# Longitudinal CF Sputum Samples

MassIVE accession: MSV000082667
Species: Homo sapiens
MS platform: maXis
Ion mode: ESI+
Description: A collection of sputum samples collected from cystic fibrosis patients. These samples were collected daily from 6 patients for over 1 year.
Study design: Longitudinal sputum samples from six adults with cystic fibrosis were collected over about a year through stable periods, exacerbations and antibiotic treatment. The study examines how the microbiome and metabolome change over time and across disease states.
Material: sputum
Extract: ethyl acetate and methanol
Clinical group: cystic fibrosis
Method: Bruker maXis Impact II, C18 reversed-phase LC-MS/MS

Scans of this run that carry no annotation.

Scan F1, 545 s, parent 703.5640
above 20% of base peak: 184.0729 339.2904. 5-20%: 124.9981 185.0742 266.2875 364.2629 561.5228.

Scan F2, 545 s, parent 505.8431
above 20% of base peak: 264.2674 505.8450. 5-20%: 121.0955 136.0463 147.0804 185.0523 213.0065 217.0415 237.0323 252.2681 256.9827 282.2798 303.0536 334.7742 365.1245 400.3987 420.8972 422.3223 424.8078 425.4254 433.2288 445.3179.

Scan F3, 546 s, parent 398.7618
above 20% of base peak: 313.2089 319.1938 337.2056 338.2075. 5-20%: 85.1062 86.0090 117.9551 258.0370 259.0944 280.1143 284.6902 321.2238 337.1626 355.2122 367.0043 368.9381 379.3321 386.9975 387.2643 387.7007 387.7791 396.2482.

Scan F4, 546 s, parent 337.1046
above 20% of base peak: 337.1051. 5-20%: 149.1322 152.0988 178.9450 188.9476 215.8745 223.1116 251.2513 285.9825 318.9379 335.2511 335.2961. below 5%: 270.8313.

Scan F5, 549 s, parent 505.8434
above 20% of base peak: 264.2676 505.8471. 5-20%: 156.9958 177.0923 189.0112 201.0109 203.0256 207.0168 237.0299 246.9156 265.2690 273.0298 305.2465 319.9809 327.0478 334.7897 343.7906 352.7945 374.9374 387.2537 454.7013 461.2223.

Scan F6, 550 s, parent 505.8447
above 20% of base peak: 505.8447. 5-20%: 138.0510 142.9969 177.0139 187.9317 203.1101 213.0029 246.0416 264.2639 265.2703 282.2807 315.8693 329.3022 346.7993 362.2835 362.4293 369.7567 458.8699 494.8245 496.8264 497.3448 499.2031.

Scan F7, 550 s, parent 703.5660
above 20% of base peak: 184.0736 339.2878. 5-20%: 340.2915 364.2561 561.5289 703.5662. below 5%: 266.2838.

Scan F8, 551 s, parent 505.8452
above 20% of base peak: 264.2659 505.8457. 5-20%: 121.0301 172.9913 176.9780 250.3001 252.2713 265.2082 265.2664 267.2743 288.2396 289.9469 301.0292 337.7921 361.2268 381.0747 423.3319 448.3483 461.2417 464.7791 503.3008 503.4817.

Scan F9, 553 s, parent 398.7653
above 20% of base peak: 337.2021 338.2072 398.7611. 5-20%: 149.0465 163.0150 224.1099 240.0362 248.1340 256.0081 313.2050 319.1782 331.2242 337.2377 339.2113 340.2013 355.1823 356.2173 356.9984 367.0013 377.0056 378.1935 378.7738.

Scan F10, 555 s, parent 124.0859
above 20% of base peak: 124.0856. below 5%: 115.9563.

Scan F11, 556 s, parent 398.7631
above 20% of base peak: 319.1939 320.1986 331.2139 337.2074 339.1797 398.7610. 5-20%: 74.9350 154.0255 163.0018 184.0704 263.8315 311.2139 313.2108 314.2174 336.3236 337.1758 338.2080 344.2137 355.2122 387.7623 389.2663 396.7658.

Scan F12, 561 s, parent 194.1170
above 20% of base peak: 135.0454 194.1174. 5-20%: 112.1168 135.0250 143.9721 192.1373. below 5%: 125.9640.

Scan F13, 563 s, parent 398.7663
above 20% of base peak: 337.2027. 5-20%: 81.0727 86.0944 97.0948 109.0648 135.0054 163.1469 169.9861 180.9570 219.0885 248.9016 258.1034 264.3024 311.2967 319.1936 331.2138 338.1879 338.2127 343.1124 355.2089 357.2500 376.0002.

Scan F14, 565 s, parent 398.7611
above 20% of base peak: 337.2035 338.2090 398.7576. 5-20%: 86.0945 141.1156 158.0984 166.0641 184.0700 190.9585 203.0038 216.9756 243.1171 319.1768 319.3604 344.2119 355.2152 361.2157 366.9919 373.2097 378.2686 378.7794 387.2852.

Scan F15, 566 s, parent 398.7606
above 20% of base peak: 331.2208 337.2041 398.7578. 5-20%: 82.9895 147.1136 163.0180 164.0231 184.0757 186.0495 190.9603 193.0979 311.2989 319.1938 337.0991 338.1652 338.2010 355.2047 357.3419 360.2185 364.1383 366.9981 395.1710.

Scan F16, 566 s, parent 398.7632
above 20% of base peak: 184.0740 337.2076 338.2130 339.2162 398.7588. 5-20%: 86.0977 154.9478 202.9589 206.9427 220.0669 263.9673 264.2720 335.1886 338.1919 339.0544 341.1960 355.2235 356.1800 358.7527 368.4494 377.9986 378.2413.

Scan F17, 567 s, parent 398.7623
above 20% of base peak: 311.2947 337.1999 338.2069 355.2185 398.7589. 5-20%: 87.1001 115.9605 124.9926 256.9030 265.1233 265.2743 283.1305 319.1929 320.1953 331.2173 332.2076 336.1987 339.2106 341.1639 360.2159 378.2715 394.8913.

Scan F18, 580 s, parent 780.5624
above 20% of base peak: 184.0728 780.5521. 5-20%: 146.9803 185.0775 361.2776. below 5%: 639.5469.

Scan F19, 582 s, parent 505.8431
above 20% of base peak: 264.2679 505.8413. 5-20%: 279.0352 334.7856 335.1305 425.8331 496.8365. below 5%: 143.0003 252.2566 252.2828 266.2925 310.1002 335.2357 337.8032 338.2975 347.2408 353.2888 361.7528 364.8022 367.3445 369.2021 503.3315.

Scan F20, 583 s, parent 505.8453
above 20% of base peak: 264.2640 505.8432. 5-20%: 91.0509 255.0335 335.2945 344.7931 347.3103 394.8105 404.3128 415.8296 422.3251 422.3704 448.3424 496.8437 503.0079. below 5%: 170.9968 185.0134 230.0541 363.2810 368.3211 416.3095 430.3405.

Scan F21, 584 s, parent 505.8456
above 20% of base peak: 264.2699 505.8435. 5-20%: 177.0069 221.0399 237.0278 381.0668 422.3313. below 5%: 128.9825 139.0153 158.9932 163.0152 265.2718 279.0364 334.7764 362.2794 380.8033 384.9649 415.8178 425.8254 448.3407 460.2266 472.1641.

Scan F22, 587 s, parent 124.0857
above 20% of base peak: 124.0864. 5-20%: 114.0201.

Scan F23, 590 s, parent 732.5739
above 20% of base peak: 184.0731 339.2859. 5-20%: 85.0994 125.0008 185.0766 307.3030 308.3013 337.2745 338.2747 340.2914 391.2775 392.2901 466.3243 591.5530 592.5834 728.5621 729.5627 730.5689. below 5%: 393.2950 588.5429 589.5527.

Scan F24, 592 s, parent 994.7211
above 20% of base peak: 994.7137. 5-20%: 347.0963 991.7103 992.2079 992.7175. below 5%: 137.1311 138.0529 170.0590 181.0326 231.0153 264.2678 289.1224 366.1604 612.6142 648.6198 674.5273 911.2119 945.0573 954.7289 986.6201 992.1533 993.2112.

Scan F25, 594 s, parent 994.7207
above 20% of base peak: 994.7178. 5-20%: 184.0707 204.0815 264.2686 366.1413 991.7026 992.2028 992.7090. below 5%: 168.0594 261.0279 365.1130 447.2745 449.3481 474.2308 514.3099 577.9931 630.6361 631.6142 652.4133 831.5729 832.6412 832.6771.

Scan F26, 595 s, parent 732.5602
above 20% of base peak: 184.0728 729.5571 732.5594. 5-20%: 337.2750 338.2790 339.2871 340.2944 392.2876 393.2957 588.5482 589.5493 591.5795 592.5610 730.5810. below 5%: 85.1021 124.9966 592.5270.

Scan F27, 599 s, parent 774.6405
above 20% of base peak: 184.0730 774.6361. 5-20%: 771.6098 772.6179. below 5%: 185.0770 772.5404.

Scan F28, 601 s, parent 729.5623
above 20% of base peak: 184.0724 337.2711 339.2882 392.2908. 5-20%: 121.0997 163.1495 294.3055 307.2929 338.2817 340.2867 362.2735 390.2652 393.2953 460.2960 462.2967 488.3026 587.5391 588.5455 660.9308 725.5371 726.5305 727.5496.

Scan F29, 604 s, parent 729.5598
above 20% of base peak: 184.0741 337.2740 339.2897 392.2968 587.5400 729.5618. 5-20%: 119.0850 135.1157 294.3068 307.2949 308.2934 338.2792 340.2891 362.2787 390.2780 392.2607 585.5197 589.5569 591.5610 726.5457. below 5%: 121.0984 155.0169.

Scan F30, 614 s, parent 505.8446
above 20% of base peak: 505.8462. 5-20%: 177.0100 223.1221 264.2699 265.2725 334.7885 380.2694 404.3381 430.3277. below 5%: 81.0719 118.0857 191.0377 195.0149 207.9694 238.0273 252.2484 282.2776 331.2270 352.7888 395.0944 415.8115 448.3571.
